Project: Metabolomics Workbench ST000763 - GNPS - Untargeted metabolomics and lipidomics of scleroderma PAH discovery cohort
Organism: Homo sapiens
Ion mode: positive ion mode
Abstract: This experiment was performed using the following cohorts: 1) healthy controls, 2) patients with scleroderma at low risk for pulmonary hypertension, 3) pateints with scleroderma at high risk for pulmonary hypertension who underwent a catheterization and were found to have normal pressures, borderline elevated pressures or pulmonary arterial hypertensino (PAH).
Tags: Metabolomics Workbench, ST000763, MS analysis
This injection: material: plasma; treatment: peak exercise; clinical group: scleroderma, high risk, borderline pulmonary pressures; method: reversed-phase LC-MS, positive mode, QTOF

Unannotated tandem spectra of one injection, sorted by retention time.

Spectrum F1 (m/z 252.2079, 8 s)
Main peaks, >15%	252.2049,168.1127,235.1708,210.1616,126.0673,102.1307,109.0377
Other peaks, <15%	179.1062,210.1232,151.0866

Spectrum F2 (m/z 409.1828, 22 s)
Main peaks, >15%	409.1808,310.8480,235.1444
Other peaks, <15%	152.0710,112.8953,114.8931,326.1962,212.9726,178.0851,136.9398

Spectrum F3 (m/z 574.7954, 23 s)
Main peaks, >15%	476.8489,296.8698,294.8725,112.8961,292.8759,114.8926,136.9394,474.8532,316.9193,488.8238

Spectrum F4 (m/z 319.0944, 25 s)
Main peaks, >15%	319.0949,138.9387,136.9398,220.9420
Other peaks, <15%	236.9165,218.9422,274.9122,94.9301,220.9015,234.9127

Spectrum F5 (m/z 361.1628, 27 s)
Main peaks, >15%	361.1609
Other peaks, <15%	278.9538,316.9548,136.9751,136.9397,180.9672,343.1920,120.9698,240.9872,279.1093

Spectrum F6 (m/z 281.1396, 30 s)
Main peaks, >15%	281.1396,135.0806,107.0869
Other peaks, <15%	69.0360,147.0672,129.0538,133.0634,119.0849,91.0558,105.0713

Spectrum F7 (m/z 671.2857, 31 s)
Main peaks, >15%	425.1336,453.1687,285.1090
Other peaks, <15%	671.2800,409.1594,427.1506

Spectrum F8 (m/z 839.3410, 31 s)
Main peaks, >15%	453.1671,425.1367
Other peaks, <15%	839.3397

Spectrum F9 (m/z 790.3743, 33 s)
Main peaks, >15%	387.1790,404.2067,790.3785
Other peaks, <15%	267.1241,105.0695,454.1703,453.1640,415.2193,121.0648,432.2368

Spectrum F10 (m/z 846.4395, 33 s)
Main peaks, >15%	415.2107,432.2372,846.4394
Other peaks, <15%	119.0858,281.1389,135.0807,397.2017,295.1182

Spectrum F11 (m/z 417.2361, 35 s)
Main peaks, >15%	119.0865,120.0898,121.0931
Other peaks, <15%	135.0798,136.0844,91.0565,107.0869,133.0666,283.1461,117.0690

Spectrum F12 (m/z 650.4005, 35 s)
Main peaks, >15%	650.4028,219.1742,415.2122,235.1810,432.2369,454.1759
Other peaks, <15%	236.1849,453.1673,119.0866,437.1945

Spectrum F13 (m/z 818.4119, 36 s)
Main peaks, >15%	415.2120,432.2390,387.1802,818.4094,404.2074
Other peaks, <15%	119.0863,281.1385,135.0813,267.1230

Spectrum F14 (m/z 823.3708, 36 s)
Main peaks, >15%	437.1937,409.1617,823.3660
Other peaks, <15%	453.1682

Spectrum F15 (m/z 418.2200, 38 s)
Main peaks, >15%	418.2211,119.0857,120.0889
Other peaks, <15%	121.0903,136.0832,133.0631,137.0872,249.1145,135.0796,298.1359

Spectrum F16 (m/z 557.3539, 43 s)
Main peaks, >15%	143.1543,497.2003,363.1273,143.1181,557.3568,229.0550
Other peaks, <15%	437.1811,453.1559,155.0187,504.1103

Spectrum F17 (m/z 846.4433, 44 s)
Main peaks, >15%	415.2104,432.2368
Other peaks, <15%	846.4391,119.0857,281.1385,135.0806,397.2015,295.1179

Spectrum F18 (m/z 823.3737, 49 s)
Main peaks, >15%	437.1933,823.3780,409.1710
Other peaks, <15%	455.1682,453.1652,454.1695,438.1984,408.1841,439.2009,407.1853

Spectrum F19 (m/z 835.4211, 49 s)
Main peaks, >15%	421.2196,835.4180,437.1935
Other peaks, <15%	287.1456,420.2117

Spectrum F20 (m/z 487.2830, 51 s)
Main peaks, >15%	487.2881
Other peaks, <15%	88.1141,59.0627,427.1444,119.0858,434.3654,101.1099,469.3933,246.2337,89.1138

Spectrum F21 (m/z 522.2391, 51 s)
Main peaks, >15%	449.1477,393.0861,522.2387
Other peaks, <15%	337.0232,505.2186,260.9928,437.1931

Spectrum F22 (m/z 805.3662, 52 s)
Main peaks, >15%	437.1932,805.3682,391.1809
Other peaks, <15%	421.2200

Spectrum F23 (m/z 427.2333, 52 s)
Main peaks, >15%	427.2312,59.0639
Other peaks, <15%	119.0865,283.1732,410.3068,284.1846,101.1163,367.2137,159.0832

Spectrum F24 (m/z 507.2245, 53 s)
Main peaks, >15%	451.1687,395.1115,331.1310,507.2182,433.1510
Other peaks, <15%	175.0183,387.2065,339.2482,339.2641,377.0863

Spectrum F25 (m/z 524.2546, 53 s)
Main peaks, >15%	451.1642,395.1003
Other peaks, <15%	524.2541,331.1312,433.1538,387.1945,507.2287,377.0917

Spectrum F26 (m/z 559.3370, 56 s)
Main peaks, >15%	559.3345,503.1592,102.1286
Other peaks, <15%	59.0624,489.1239,103.1350,409.1659,103.0888,499.1914,499.2270

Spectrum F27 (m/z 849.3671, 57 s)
Main peaks, >15%	435.1584,453.1647,849.3666,437.1912
Other peaks, <15%	481.2051,818.1655,421.2075,415.2001,417.2212,465.2110

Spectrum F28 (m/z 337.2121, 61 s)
Main peaks, >15%	337.2148,133.0635
Other peaks, <15%	187.1110,159.1152,59.0654,84.0784,144.0939,319.2597,279.0935,254.1512

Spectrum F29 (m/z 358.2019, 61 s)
Main peaks, >15%	358.2024,341.0933,313.1443,149.0227
Other peaks, <15%	205.0859,91.0561,256.9608,173.1300,323.2542,239.0710

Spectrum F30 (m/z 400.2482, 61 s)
Main peaks, >15%	88.1132,400.2480,233.1170,133.0646
Other peaks, <15%	187.1105,159.1161,383.1833,119.0870,88.0771,337.1800
